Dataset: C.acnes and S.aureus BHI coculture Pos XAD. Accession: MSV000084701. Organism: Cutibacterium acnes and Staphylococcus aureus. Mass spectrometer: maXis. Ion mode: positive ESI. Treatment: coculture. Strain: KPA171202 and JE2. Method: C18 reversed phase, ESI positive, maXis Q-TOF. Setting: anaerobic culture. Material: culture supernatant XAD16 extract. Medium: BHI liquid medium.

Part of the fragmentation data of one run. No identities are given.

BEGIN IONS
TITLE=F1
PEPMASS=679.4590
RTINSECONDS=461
116.0688 6
173.0882 5
187.1052 6
229.1570 7
230.1125 11
244.1304 8
245.1121 6
355.2598 6
430.3055 6
437.1898 10
470.2837 6
679.4601 999
END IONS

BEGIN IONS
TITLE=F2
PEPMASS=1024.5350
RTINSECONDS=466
148.0596 74
229.1517 126
245.1125 622
295.1650 851
296.1683 158
314.1880 135
344.1763 65
355.1614 152
356.1440 76
373.1707 221
392.2174 590
393.2223 224
427.2657 78
455.2684 118
486.2601 111
511.2919 305
512.2944 65
539.2855 999
540.2886 384
583.3264 483
584.3278 171
624.3845 64
652.3723 676
653.3732 189
654.3829 101
780.4233 180
781.4373 72
827.4375 105
END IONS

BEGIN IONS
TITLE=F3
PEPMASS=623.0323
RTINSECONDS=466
130.0634 60
212.9132 36
229.1536 90
248.9837 41
290.9278 36
291.9377 43
329.9589 46
331.9507 137
351.9573 100
353.9535 37
371.9738 70
373.9641 65
393.9691 229
395.9629 53
413.9798 164
415.9738 131
455.9864 139
457.9850 85
475.9925 238
476.9879 40
477.9881 385
540.0037 974
541.0090 99
558.0129 293
559.0238 57
623.0319 999
END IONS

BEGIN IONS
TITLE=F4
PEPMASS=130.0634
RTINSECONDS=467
102.0448 38
103.0526 345
104.0553 34
128.0499 27
130.0637 999
END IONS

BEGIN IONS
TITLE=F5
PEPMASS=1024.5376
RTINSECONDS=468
217.1333 86
242.1476 91
245.1109 602
246.1155 93
295.1636 637
296.1636 191
314.1863 231
342.1783 94
355.1609 151
356.1477 133
373.1706 243
374.1768 88
392.2187 766
393.2235 233
427.2690 105
455.2658 181
486.2691 93
511.2892 367
512.2953 136
539.2856 999
540.2884 341
583.3238 484
584.3270 163
652.3702 667
653.3735 330
780.4249 207
781.4384 105
827.4290 140
END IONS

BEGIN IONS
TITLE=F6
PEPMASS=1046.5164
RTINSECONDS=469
187.1051 11
215.1374 21
229.1600 43
244.1271 23
245.1108 37
260.1215 13
302.1698 15
308.1968 14
344.1828 19
361.1919 11
383.2185 14
409.2457 13
441.2386 12
453.2485 13
485.2018 11
500.2234 12
509.2441 12
539.2770 15
561.2831 11
583.3283 40
584.3245 20
588.2840 11
638.3585 15
653.3789 11
654.3847 12
849.4202 13
917.4656 11
1046.5189 999
END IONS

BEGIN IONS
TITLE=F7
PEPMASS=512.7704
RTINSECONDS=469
148.0563 77
170.1150 106
181.0947 90
195.1099 61
199.1010 62
207.1122 67
209.0911 80
217.1348 280
227.1005 68
233.1607 103
244.1342 50
245.1117 999
246.1269 140
283.1304 207
295.1610 383
296.1660 112
299.2633 72
314.1903 85
342.1811 193
355.1551 92
358.2164 89
375.2424 65
392.2094 103
455.2590 140
456.2671 128
472.2891 89
486.2724 57
487.2748 65
END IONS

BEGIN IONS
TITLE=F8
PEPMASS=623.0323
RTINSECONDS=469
229.1539 90
269.9360 37
283.1287 37
289.9437 73
291.9393 42
329.9591 42
331.9554 88
333.9471 71
351.9563 52
352.9444 39
353.9580 40
371.9689 42
393.9690 206
395.9681 43
413.9751 165
415.9721 76
455.9868 191
457.9796 54
475.9930 182
477.9919 318
478.9814 58
540.0059 920
541.0077 120
558.0174 304
559.0262 43
623.0312 999
END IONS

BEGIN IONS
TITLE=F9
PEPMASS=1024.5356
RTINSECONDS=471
148.0585 114
245.1121 586
295.1638 794
296.1664 106
314.1846 215
342.1797 122
355.1608 239
356.1465 144
373.1712 227
392.2176 816
393.2217 131
455.2630 186
472.2911 80
486.2616 63
511.2899 370
512.2986 137
539.2852 999
540.2864 275
541.2906 69
583.3243 602
584.3259 169
624.3801 69
652.3701 676
653.3755 286
654.3760 66
780.4262 210
781.4255 69
827.4324 67
END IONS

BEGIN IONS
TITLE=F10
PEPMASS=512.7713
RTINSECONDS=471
120.0781 87
148.0579 63
167.1173 55
170.1145 108
183.1468 71
195.1145 63
209.0895 112
217.1308 246
227.1046 65
233.1652 65
245.1141 999
246.1205 154
283.1274 196
295.1646 244
296.1664 52
299.2550 84
314.1899 56
342.1808 139
351.1294 49
355.1578 76
358.2170 162
359.2209 58
392.2148 128
427.2679 91
455.2610 130
472.2885 81
486.2707 125
487.2722 50
END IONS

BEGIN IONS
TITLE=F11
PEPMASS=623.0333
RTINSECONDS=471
229.1579 78
269.9381 43
290.9300 44
291.9355 63
309.9523 46
329.9616 46
331.9557 70
333.9493 44
351.9609 83
353.9549 38
379.2180 39
391.9753 38
393.9708 233
395.9609 47
413.9764 115
415.9720 111
416.9590 54
455.9882 267
456.9896 38
457.9858 59
475.9919 221
477.9869 369
478.9932 55
540.0065 999
541.0092 123
558.0187 327
559.0218 58
623.0314 902
END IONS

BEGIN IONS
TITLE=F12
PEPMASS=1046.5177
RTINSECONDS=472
126.0530 7
211.1399 6
227.1069 6
229.1546 18
244.1300 6
245.1150 23
292.0988 5
295.1659 9
326.2006 6
344.1848 9
373.1743 8
393.2156 9
457.2123 6
508.2387 5
539.2858 6
540.2895 10
553.2601 6
583.3314 14
653.3690 11
917.4807 14
1046.5200 999
END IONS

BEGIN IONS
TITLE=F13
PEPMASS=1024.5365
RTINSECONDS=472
148.0603 54
209.0903 60
245.1125 493
246.1149 41
295.1647 681
296.1673 131
314.1852 133
342.1811 65
355.1582 163
356.1504 91
373.1705 204
392.2163 641
393.2210 156
455.2647 194
486.2654 69
511.2911 291
512.2931 97
539.2859 999
540.2903 304
583.3237 388
584.3293 187
652.3686 544
653.3740 189
654.3763 48
669.3961 46
780.4315 172
781.4273 83
827.4264 63
END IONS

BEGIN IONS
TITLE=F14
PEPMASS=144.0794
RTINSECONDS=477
103.0455 51
104.0570 59
115.0520 787
116.0527 128
117.0579 198
118.0758 69
127.0511 138
129.0478 51
141.0560 45
142.0617 83
144.0781 999
END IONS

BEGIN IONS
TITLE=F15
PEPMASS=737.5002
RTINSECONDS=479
183.1462 7
197.1254 7
211.1380 6
229.1517 31
230.1144 11
230.1562 6
244.1336 8
245.1155 16
298.1725 6
342.1943 6
405.2372 5
437.1843 7
549.2327 5
735.3706 7
737.5008 999
END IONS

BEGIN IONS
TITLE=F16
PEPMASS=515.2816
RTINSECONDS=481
116.0682 99
148.0463 60
155.0822 83
198.0918 89
213.1023 118
217.1359 61
229.1595 85
233.1258 61
245.1138 198
246.1125 99
249.1270 63
258.1120 64
275.0911 72
307.1389 79
312.1490 67
325.0590 64
339.2473 84
340.2531 72
343.1122 58
350.1456 58
381.2635 99
386.1660 60
427.2740 73
455.2746 94
457.2326 122
469.2169 63
498.1663 64
515.2830 999
END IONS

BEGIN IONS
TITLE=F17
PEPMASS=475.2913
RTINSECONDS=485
113.0220 891
114.0316 453
116.0700 486
120.9651 410
121.0793 535
123.0646 437
128.1136 470
141.0174 999
155.0790 416
169.0541 453
177.1640 432
179.0818 443
207.1163 470
213.1103 535
227.0866 858
229.1553 572
237.1821 427
245.0991 578
251.0491 637
257.0991 437
258.0662 578
280.1436 481
299.2594 961
341.1245 421
342.1853 821
352.1788 502
356.1091 529
432.2017 664
END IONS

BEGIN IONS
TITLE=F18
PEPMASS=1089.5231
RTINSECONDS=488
187.1086 80
211.1405 96
229.1555 126
231.0988 70
233.1267 256
245.1127 153
261.1236 792
262.1287 173
279.1318 108
341.1898 68
344.1794 101
376.1847 999
377.1911 131
400.2055 68
454.1928 515
455.1906 112
487.2813 76
489.2677 118
557.2305 71
573.2678 93
574.2689 108
594.3082 83
601.2575 837
602.2738 260
677.3314 76
714.3380 214
715.3576 156
785.3294 88
END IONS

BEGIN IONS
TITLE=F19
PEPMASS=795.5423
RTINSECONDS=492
147.0727 44
183.1548 20
212.1025 35
223.0540 23
229.1525 125
244.1295 57
245.1103 55
261.1262 20
263.1420 21
301.1473 26
320.1606 41
326.2177 28
344.1798 45
345.1922 22
370.1751 24
390.1722 21
437.2141 20
455.0590 22
455.2639 23
461.1778 24
489.2673 26
519.1050 26
535.2386 21
569.2322 21
678.3427 23
715.2715 22
793.3606 24
795.5441 999
END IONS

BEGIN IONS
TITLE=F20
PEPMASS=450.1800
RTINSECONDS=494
130.0632 650
158.0582 66
232.0992 90
243.0958 50
245.1057 471
246.1119 144
247.1166 57
257.1069 270
259.1203 70
275.1179 261
276.1179 79
285.0956 34
303.1094 50
304.1143 31
321.1222 999
322.1269 211
END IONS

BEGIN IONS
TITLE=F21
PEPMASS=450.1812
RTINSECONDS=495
116.0694 34
130.0641 691
131.0684 43
158.0597 115
232.0986 88
245.1057 742
246.1125 156
257.1053 219
259.1212 42
275.1172 370
276.1190 47
285.1005 54
303.1113 97
304.1220 41
321.1227 999
322.1259 239
323.1324 30
END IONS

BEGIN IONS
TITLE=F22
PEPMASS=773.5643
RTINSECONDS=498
115.0740 81
155.0815 71
174.1210 76
176.1426 89
183.1508 122
184.0738 135
195.1164 130
211.1400 140
215.1389 73
217.1319 109
229.1543 236
244.1296 167
245.1236 103
273.1976 105
301.1962 81
302.1654 71
312.1749 73
316.1843 91
328.2130 70
360.1921 146
376.2197 120
377.2213 104
418.2147 87
473.2768 999
474.2773 251
475.2756 70
628.5062 92
629.5292 77
END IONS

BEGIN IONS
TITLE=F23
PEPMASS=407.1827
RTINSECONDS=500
119.0433 55
120.0809 64
130.0483 96
130.0632 100
155.0711 55
167.1155 54
170.0592 999
170.1124 84
171.0150 61
171.0631 203
185.0705 54
216.0868 61
224.1310 55
228.0119 66
232.1103 60
233.1030 55
244.1246 60
248.1837 54
250.0896 57
251.1183 54
288.1648 62
291.0616 56
362.1573 65
END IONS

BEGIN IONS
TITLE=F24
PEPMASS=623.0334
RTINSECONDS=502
229.1532 77
247.9301 39
269.9372 47
289.9425 38
329.9547 46
331.9528 139
351.9598 70
352.9407 61
353.9540 64
373.9658 67
391.9742 37
393.9663 193
413.9813 109
415.9724 144
455.9868 256
457.9850 71
475.9964 208
476.9991 46
477.9908 466
478.9846 51
540.0043 949
541.0115 69
558.0169 386
559.0153 45
623.0323 999
END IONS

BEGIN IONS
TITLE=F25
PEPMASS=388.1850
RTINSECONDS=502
98.0584 52
120.0785 67
130.0658 205
132.0766 61
137.0741 49
144.0843 82
146.0583 51
168.0814 84
170.0587 61
171.0104 66
182.0790 52
183.0913 266
184.0748 999
185.0779 109
188.0494 58
188.0786 71
193.1288 68
211.0805 57
213.0936 66
214.0879 57
229.0961 466
229.1487 47
230.1063 94
231.1055 77
240.0796 65
242.1644 57
259.1246 60
269.1090 53
END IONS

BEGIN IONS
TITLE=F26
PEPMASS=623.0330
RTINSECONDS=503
229.1608 36
245.9375 48
269.9355 61
284.1260 46
287.9507 51
289.9385 53
290.9265 46
291.9349 36
331.9572 99
333.9432 42
349.9633 40
351.9530 94
353.9573 52
393.9709 163
394.9728 38
413.9799 157
415.9717 120
416.9551 48
455.9904 235
457.9849 89
475.9962 203
476.9928 37
477.9865 369
478.9828 64
540.0055 999
541.0092 114
558.0153 293
623.0330 941
END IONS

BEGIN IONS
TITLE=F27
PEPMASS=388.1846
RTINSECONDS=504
96.0459 61
120.0814 122
130.0618 175
147.0717 73
156.0830 95
159.0885 75
167.0520 62
171.0083 54
174.1273 62
183.0929 495
184.0737 999
185.0766 115
185.1074 52
188.0729 64
193.0708 57
201.1042 72
213.1058 88
227.0795 51
229.0962 616
237.0153 55
251.1237 59
256.0674 53
265.0556 54
285.1883 54
287.1457 64
301.0708 58
304.1275 52
305.1135 67
END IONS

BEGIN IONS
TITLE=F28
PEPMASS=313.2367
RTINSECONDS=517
111.9846 33
141.0490 51
141.0980 54
149.0238 30
149.0793 30
149.1326 31
167.0597 171
181.0773 33
185.0712 999
186.0715 73
199.1092 32
213.0631 278
239.1840 35
244.1264 33
248.1203 112
249.1217 43
266.1281 602
267.1345 123
275.1144 43
313.2339 75
END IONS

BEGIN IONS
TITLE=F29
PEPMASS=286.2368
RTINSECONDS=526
95.0814 53
110.0694 101
121.0134 181
132.1015 132
137.0044 262
140.0163 54
148.0728 63
152.9702 54
153.0008 109
155.0168 227
156.0163 68
156.9937 69
157.0147 53
171.0135 999
172.0150 135
173.0144 141
173.1239 56
175.0051 59
178.1319 110
223.1503 155
225.0792 58
237.0941 67
260.0850 53
268.2328 65
284.1262 53
284.3374 53
END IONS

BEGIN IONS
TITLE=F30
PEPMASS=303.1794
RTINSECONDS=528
121.0121 65
121.9740 31
137.0094 122
138.0126 37
139.0162 35
153.0028 106
155.0171 180
156.9939 37
171.0122 999
172.0145 170
173.0179 87
175.1464 33
178.0226 31
201.1023 49
202.1075 34
203.0866 31
221.0919 47
222.1053 31
230.0783 44
237.0976 253
303.1802 58
END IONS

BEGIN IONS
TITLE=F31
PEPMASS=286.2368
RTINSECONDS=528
110.0695 48
121.0134 63
137.0079 34
153.0038 34
155.0163 153
156.0167 38
171.0133 999
172.0132 175
173.0105 49
237.0912 56
END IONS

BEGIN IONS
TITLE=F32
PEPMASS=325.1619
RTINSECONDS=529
115.0700 54
121.0085 101
137.0076 200
139.0307 51
153.0028 80
155.0168 285
158.0602 70
160.0736 51
161.1031 52
167.0590 110
167.9873 70
168.0700 57
171.0127 999
172.0058 146
173.0060 65
177.1132 57
178.0617 61
185.0694 608
186.0730 125
200.1974 62
213.0650 314
214.1329 51
221.0985 133
237.0975 165
267.1326 51
280.1416 561
293.2085 55
303.1814 55
END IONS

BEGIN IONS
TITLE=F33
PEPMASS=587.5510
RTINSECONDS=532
107.0493 45
120.0839 50
134.0926 62
136.0724 68
163.0396 48
181.1036 48
183.1529 52
189.1016 47
191.0229 45
197.1227 49
199.1126 52
240.1276 59
243.1453 45
246.1777 48
269.1323 47
272.1825 46
279.1521 62
294.1063 95
312.1000 58
321.1139 46
322.0979 51
325.2231 45
338.1263 54
359.1383 46
394.2018 55
429.1494 51
469.1620 58
587.5497 999
END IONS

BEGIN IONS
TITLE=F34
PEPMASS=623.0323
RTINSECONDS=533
229.1556 64
248.9782 54
274.9367 48
287.9460 77
289.9418 104
290.9260 76
291.9333 45
331.9542 97
351.9588 98
352.9436 55
353.9581 67
373.9696 66
393.9694 301
411.9828 46
413.9755 144
415.9702 117
416.9532 56
455.9868 186
457.9886 70
475.9926 211
476.9937 46
477.9904 448
478.9975 65
540.0042 994
541.0039 117
558.0158 296
559.0151 56
623.0304 999
END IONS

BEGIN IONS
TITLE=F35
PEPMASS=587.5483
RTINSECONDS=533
95.0878 57
120.0796 66
125.0066 50
132.9866 47
136.0757 79
155.0874 47
181.0492 47
183.0926 61
183.1090 66
197.1596 58
210.0940 50
215.0749 58
225.1543 52
229.1551 61
238.1375 52
253.1156 63
272.1059 54
278.1262 53
284.0770 57
310.1508 50
312.1400 49
322.0862 56
340.1046 61
350.1338 49
417.0827 48
487.2438 53
522.2591 50
587.5511 999
END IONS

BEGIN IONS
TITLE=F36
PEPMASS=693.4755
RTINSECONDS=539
116.0675 14
138.0550 20
159.0838 16
168.0718 21
170.0676 13
203.1237 16
204.0893 13
211.1388 17
226.0767 12
229.1463 23
235.1140 13
239.0848 15
239.2405 12
244.1278 20
267.1284 14
285.0836 18
292.1329 17
301.1564 13
310.3274 13
316.1179 12
325.0741 12
351.1271 16
432.1840 13
565.1494 12
568.2012 14
690.3521 12
691.3821 15
693.4762 999
END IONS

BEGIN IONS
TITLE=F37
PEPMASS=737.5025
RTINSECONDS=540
163.0373 21
182.1509 21
183.1523 23
187.0892 22
211.0905 34
213.0675 21
213.1062 21
225.1232 21
229.1534 42
244.1242 28
245.1189 32
263.1375 34
266.1882 21
311.1106 22
316.1046 22
317.1541 22
326.2055 21
328.1459 30
336.1558 24
383.1960 25
432.1901 21
437.1844 24
463.2227 22
481.8102 21
544.2720 23
565.3293 23
735.3159 22
737.5001 999
END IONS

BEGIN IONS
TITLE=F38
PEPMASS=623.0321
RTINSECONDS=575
247.9314 42
269.9398 72
287.9510 47
289.9441 37
308.9330 42
331.9572 101
333.9506 67
351.9610 72
353.9542 42
391.9744 50
393.9707 188
413.9728 138
414.9718 44
415.9704 139
416.9551 37
455.9901 210
457.9786 56
475.9924 187
477.9879 423
478.9861 47
540.0062 999
541.0078 128
558.0141 315
559.0089 41
619.4407 202
620.4431 402
621.4371 85
623.0313 912
END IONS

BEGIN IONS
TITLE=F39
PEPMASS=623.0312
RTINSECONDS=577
204.9692 50
267.9408 43
287.9478 50
289.9465 61
331.9535 127
333.9497 44
351.9613 101
373.9629 69
391.9733 43
393.9692 226
395.9648 44
413.9763 146
414.9625 48
415.9702 189
416.9563 51
455.9846 199
457.9809 66
475.9942 226
477.9888 316
478.9834 75
540.0065 999
541.0097 142
558.0161 321
559.0228 48
619.4384 136
620.4434 206
621.4424 56
623.0341 931
END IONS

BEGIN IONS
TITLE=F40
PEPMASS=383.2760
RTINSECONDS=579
95.0840 51
103.1180 61
112.0537 56
123.1489 56
126.0892 280
166.0865 77
178.1202 71
188.0707 66
192.1066 73
206.1143 126
222.0594 118
223.1344 53
225.1602 52
234.1118 310
235.0786 62
236.1310 116
263.1044 51
263.1396 80
279.1717 104
280.1769 51
291.1713 574
293.2027 80
322.1871 50
336.2267 374
337.2262 73
338.1606 54
381.2853 332
383.2751 999
END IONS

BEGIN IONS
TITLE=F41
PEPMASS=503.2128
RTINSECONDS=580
156.0858 35
159.0917 56
183.0903 200
184.0735 407
185.0788 44
188.0692 109
199.1062 33
229.0962 999
230.0994 124
231.1064 49
237.0512 50
255.1499 34
501.3729 51
END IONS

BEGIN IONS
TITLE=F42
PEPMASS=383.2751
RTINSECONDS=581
126.0902 154
166.0877 56
167.0829 56
176.0528 62
179.1244 48
180.0998 120
182.1115 73
206.1211 68
222.0559 109
225.1567 138
234.1100 331
236.1202 88
253.1559 59
260.9674 54
263.1054 97
263.1328 47
263.1734 60
279.1689 118
291.1701 400
292.1734 66
308.1396 46
322.2181 56
336.2271 438
337.2312 120
338.1668 52
381.1818 54
381.2836 626
383.2744 999
END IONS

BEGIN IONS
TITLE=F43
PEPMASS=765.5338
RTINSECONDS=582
117.0671 15
133.0843 17
136.0829 15
156.0838 14
203.1028 14
218.1401 22
221.0989 17
261.1903 16
265.1469 15
315.1031 19
322.2110 14
337.2090 16
366.1547 13
373.2242 13
587.5361 14
641.1357 14
671.5364 13
723.3496 16
762.3136 18
763.2712 17
763.3350 17
763.4609 17
765.5321 999
END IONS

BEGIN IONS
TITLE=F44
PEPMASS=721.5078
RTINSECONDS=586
120.0797 8
125.0314 6
133.0839 9
163.1447 7
178.1235 9
229.1649 8
241.0380 6
259.0960 6
283.1036 7
303.1417 6
305.1857 7
350.1840 6
391.1461 7
406.1544 5
437.2096 8
438.2061 5
474.1661 5
503.3159 6
511.0338 6
511.1324 6
519.2687 8
541.2518 6
607.3943 6
678.3150 7
718.2821 6
718.4178 13
719.4125 16
721.5079 999
END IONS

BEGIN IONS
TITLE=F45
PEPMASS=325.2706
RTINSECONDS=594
105.0726 49
111.0448 50
138.0887 49
143.1360 40
158.0556 40
167.0610 101
182.1501 40
185.0699 142
197.1351 40
209.1638 45
210.1132 68
212.1184 45
238.1355 40
240.1350 39
278.1515 71
289.1436 40
295.1985 72
323.2040 43
323.3293 40
325.2694 999
END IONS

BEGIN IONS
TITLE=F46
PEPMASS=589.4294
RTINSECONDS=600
164.9975 19
184.0754 12
209.1218 11
211.1422 18
227.1385 15
255.0331 11
263.1265 11
308.1282 13
309.3253 11
310.3201 15
316.1595 16
318.1429 11
334.1675 11
369.2975 17
399.1167 11
474.1851 15
531.4659 16
587.4340 17
587.5503 352
589.4272 999
END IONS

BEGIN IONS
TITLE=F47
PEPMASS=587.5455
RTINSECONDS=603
140.0560 32
163.0987 30
178.0837 31
184.0728 28
184.0930 31
203.0817 28
231.0801 35
309.1234 34
323.0988 29
397.1847 35
427.1873 28
586.0375 30
587.5463 999
END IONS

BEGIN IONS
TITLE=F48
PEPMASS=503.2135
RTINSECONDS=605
130.0643 86
183.0929 55
184.0755 428
185.0792 45
188.0731 111
199.1079 43
229.0962 648
230.0986 92
257.0874 57
281.7729 55
293.1228 45
430.2016 34
485.3170 34
501.3733 999
END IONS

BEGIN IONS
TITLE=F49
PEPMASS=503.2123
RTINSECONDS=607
130.0552 32
170.0578 39
183.0912 204
184.0744 572
185.0740 61
186.1073 35
188.0695 136
199.1014 80
209.0566 33
211.0900 42
229.0960 999
230.0962 200
231.1089 49
257.0906 68
262.1081 39
334.2481 34
461.2746 54
485.2901 31
485.3226 42
501.3039 53
501.3749 498
END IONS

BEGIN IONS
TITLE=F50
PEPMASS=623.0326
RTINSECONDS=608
274.9331 54
287.9498 43
289.9466 55
309.9510 56
331.9532 137
333.9507 60
349.9718 38
351.9619 49
354.9426 35
373.9672 62
393.9673 209
395.9638 40
396.9694 34
413.9762 143
414.9700 35
415.9640 119
455.9840 210
457.9870 39
475.9948 232
477.9894 326
478.9907 51
540.0052 999
541.0087 176
542.0159 35
558.0174 356
623.0325 888
END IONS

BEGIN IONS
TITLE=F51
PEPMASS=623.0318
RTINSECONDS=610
125.9893 49
269.9368 45
289.9442 76
291.9329 36
331.9541 96
333.9455 50
351.9568 84
352.9423 46
353.9534 43
373.9655 39
391.9798 35
393.9720 210
395.9670 37
411.9799 43
413.9711 103
415.9704 73
455.9869 159
457.9799 68
475.9900 210
477.9888 362
478.9909 74
520.0009 38
540.0052 812
541.0110 145
558.0159 248
559.0270 61
621.4078 32
623.0320 999
END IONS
